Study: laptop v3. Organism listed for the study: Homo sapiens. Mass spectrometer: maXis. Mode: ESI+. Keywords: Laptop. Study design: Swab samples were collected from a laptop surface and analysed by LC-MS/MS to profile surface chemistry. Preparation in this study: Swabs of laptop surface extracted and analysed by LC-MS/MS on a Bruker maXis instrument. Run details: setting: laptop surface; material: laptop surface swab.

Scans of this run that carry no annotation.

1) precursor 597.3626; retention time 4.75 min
135.0840:119 137.0593:114 267.1151:126 267.1682:118 293.1823:145 353.1935:108 353.2310:180 354.2386:132 379.2085:244 409.2563:209 435.2714:119 594.3814:117 595.3489:285 597.3593:999

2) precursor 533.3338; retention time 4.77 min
107.0843:348 137.0918:358 171.1013:375 184.0792:286 191.1008:334 227.1297:362 235.0854:286 317.1666:348 373.2135:527 435.2681:307 469.2936:307 477.2769:338 531.2927:999 531.3595:568

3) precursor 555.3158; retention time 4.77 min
109.0998:183 121.0630:206 125.0635:216 125.0935:325 129.0733:237 153.0955:251 165.1242:185 227.1279:365 239.1492:190 245.1374:403 277.1700:195 409.2195:199 553.3250:382 555.3114:999

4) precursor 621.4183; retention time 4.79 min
155.0798:101 227.1279:138 237.1203:116 249.1448:111 299.1427:103 335.1875:164 335.2181:152 363.1761:115 393.2381:92 420.2745:96 449.2407:104 463.2397:152 619.3801:543 621.4152:999

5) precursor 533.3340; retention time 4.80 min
169.1007:399 193.1218:367 249.1429:388 267.1659:492 279.1598:393 317.1284:471 333.2035:632 361.2277:388 369.1917:497 377.1959:424 517.3108:632 531.2131:440 531.2944:999 531.3549:942

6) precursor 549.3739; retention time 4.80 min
107.0876:141 137.0932:135 191.1042:135 224.0823:138 227.1252:146 293.1729:128 295.1942:156 305.1695:128 349.2036:123 361.2292:125 383.2686:138 533.3257:123 547.3578:999 549.3734:955

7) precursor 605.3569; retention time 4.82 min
107.0847:441 125.0949:245 167.0898:270 171.1005:601 227.1269:295 275.1531:278 293.1717:293 331.1805:188 365.1748:205 403.2406:210 463.2267:190 587.3521:255 602.3533:200 603.3835:999

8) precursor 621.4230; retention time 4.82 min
105.0655:130 109.1028:129 137.0947:141 171.1061:149 227.1316:134 231.0934:141 309.1749:140 351.2156:149 361.1982:121 389.1926:123 545.3169:138 618.3701:263 619.3829:999 621.4174:705

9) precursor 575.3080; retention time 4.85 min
125.0936:418 171.0999:368 227.1236:424 287.1310:334 319.1848:444 335.1867:361 361.2016:504 387.2054:388 419.2374:374 461.2524:501 521.2987:381 573.3074:618 573.3505:444 575.3131:999

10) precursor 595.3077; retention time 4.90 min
105.0667:130 249.1466:140 275.1287:139 293.1709:157 295.1530:146 377.1845:237 377.2202:175 379.2177:155 407.2033:270 425.2348:155 435.2054:149 593.3275:228 593.3571:154 595.3084:999

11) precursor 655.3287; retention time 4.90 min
131.0858:167 175.0728:146 211.0923:195 227.1244:183 289.1781:164 423.2348:134 437.2140:201 449.2241:139 466.2558:134 467.2268:230 637.3239:131 652.3964:207 653.3459:480 655.3317:999

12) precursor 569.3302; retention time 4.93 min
105.0673:145 153.0971:133 171.0994:157 191.0982:128 227.1286:142 233.1806:130 337.1895:150 359.2444:186 381.2277:311 409.2186:232 412.2403:136 567.2850:159 567.3440:401 569.3287:999

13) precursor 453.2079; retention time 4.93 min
77.8737:124 98.9858:96 107.0881:99 109.1058:110 111.0774:99 125.0101:105 125.0947:162 182.1124:114 200.1180:97 215.1667:105 227.0486:99 231.1356:153 335.1904:133 453.2097:999

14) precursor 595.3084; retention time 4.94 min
109.1048:413 135.1199:408 137.0591:517 165.1343:522 171.1019:423 211.0906:438 249.1473:541 333.1916:561 351.2144:822 365.2041:457 407.2444:418 409.2088:438 425.2196:438 593.3320:999

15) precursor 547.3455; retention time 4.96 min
97.0986:155 105.0690:130 110.1052:135 147.0806:199 193.1201:159 251.1274:152 289.1808:127 387.2370:184 431.2812:179 447.2733:147 449.2492:144 490.3210:129 529.3512:267 545.3423:999

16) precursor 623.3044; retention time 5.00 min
123.0819:83 171.1016:128 209.0758:355 210.0784:108 211.0932:168 227.1303:75 267.1565:92 435.1999:206 436.1956:126 437.2097:235 620.3683:79 621.3238:114 621.3931:146 623.3034:999

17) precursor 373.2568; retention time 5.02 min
95.1077:20 111.1174:24 121.0668:24 165.1193:21 180.0818:20 185.7993:22 211.2079:52 212.2110:45 259.0508:21 268.2644:999 269.2661:178 270.2686:34 373.2558:438

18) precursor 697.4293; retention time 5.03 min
105.0710:175 163.1113:159 173.1324:139 183.1069:149 184.0768:157 227.1291:152 327.2220:142 509.3207:200 525.2748:137 537.2964:160 695.3765:334 695.4008:284 695.4156:266 697.4305:999

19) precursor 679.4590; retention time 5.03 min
124.0474:83 125.0953:95 159.0774:91 165.1001:80 173.0996:77 184.0730:133 191.0981:80 235.1343:126 261.1674:93 455.2157:110 677.3796:112 677.3907:175 677.4428:100 679.4611:999

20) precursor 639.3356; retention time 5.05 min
149.1024:232 171.1003:217 211.0867:230 225.1199:243 227.1226:349 275.1574:235 305.1711:227 334.2136:206 381.1891:250 461.2787:240 625.3221:256 637.3230:465 637.4123:999 639.3390:839

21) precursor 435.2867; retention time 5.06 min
121.0399:999 125.0570:403 146.0864:410 175.1502:596 179.0746:472 190.1119:441 192.1103:751 193.1196:426 209.1172:441 331.0621:426 336.1940:441 417.2696:519 418.2790:426 433.2599:736

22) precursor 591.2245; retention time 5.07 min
94.0412:173 122.0353:248 137.0600:936 163.0905:166 175.0753:510 176.0841:297 189.0903:557 203.1069:320 205.0504:999 245.1357:199 247.0609:431 291.1981:203 589.3405:327 589.3911:196

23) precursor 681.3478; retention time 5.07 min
109.0635:116 121.1026:125 195.1054:159 267.1196:405 337.2415:128 437.2125:168 493.2433:499 565.3569:133 678.3677:131 678.4617:143 679.3644:176 679.4548:431 679.5460:141 681.3497:999

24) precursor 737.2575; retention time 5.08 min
123.0769:112 137.0599:176 144.0889:118 171.0976:123 177.0539:152 184.0773:127 227.1293:125 367.1507:268 427.2507:138 437.1878:131 577.3738:113 735.3911:146 735.4448:133 737.2539:999

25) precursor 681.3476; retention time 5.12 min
184.0747:175 211.0938:91 227.1255:76 267.1199:138 305.1376:141 437.2141:106 493.2404:348 494.2371:90 495.2439:77 678.3751:105 678.4185:73 679.3670:97 679.4404:124 681.3447:999

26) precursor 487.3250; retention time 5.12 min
121.0979:110 135.1200:89 145.0547:93 149.0952:120 249.1720:92 289.1378:95 304.1782:90 335.1919:115 337.2154:85 445.2812:131 446.2808:86 470.2924:90 485.2931:183 487.3282:999

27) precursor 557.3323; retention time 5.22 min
97.0978:659 123.0809:829 131.0849:570 165.1242:585 173.1364:629 225.1263:548 227.1271:769 345.2025:999 373.2103:651 375.2039:577 387.2234:614 503.2956:607 555.2664:681 555.3248:873

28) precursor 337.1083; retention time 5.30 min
105.0138:510 105.0345:749 118.0964:593 119.0857:500 145.0666:562 147.9888:531 149.0669:500 158.1048:635 160.9876:999 161.1496:531 162.9932:583 179.0876:520 198.0182:500 222.1200:531

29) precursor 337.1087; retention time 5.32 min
105.0323:915 105.0770:537 143.0833:547 147.9862:474 148.9869:515 149.0603:999 153.1341:474 156.0961:484 160.9945:484 167.1129:515 168.9817:589 179.0717:474 221.0723:547 249.0426:537

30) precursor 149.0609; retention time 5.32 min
55.0796:59 76.9779:80 82.9151:67 85.8872:74 97.9913:57 102.9377:54 104.9100:62 105.0327:999 106.0382:117 106.9380:49 149.0590:249
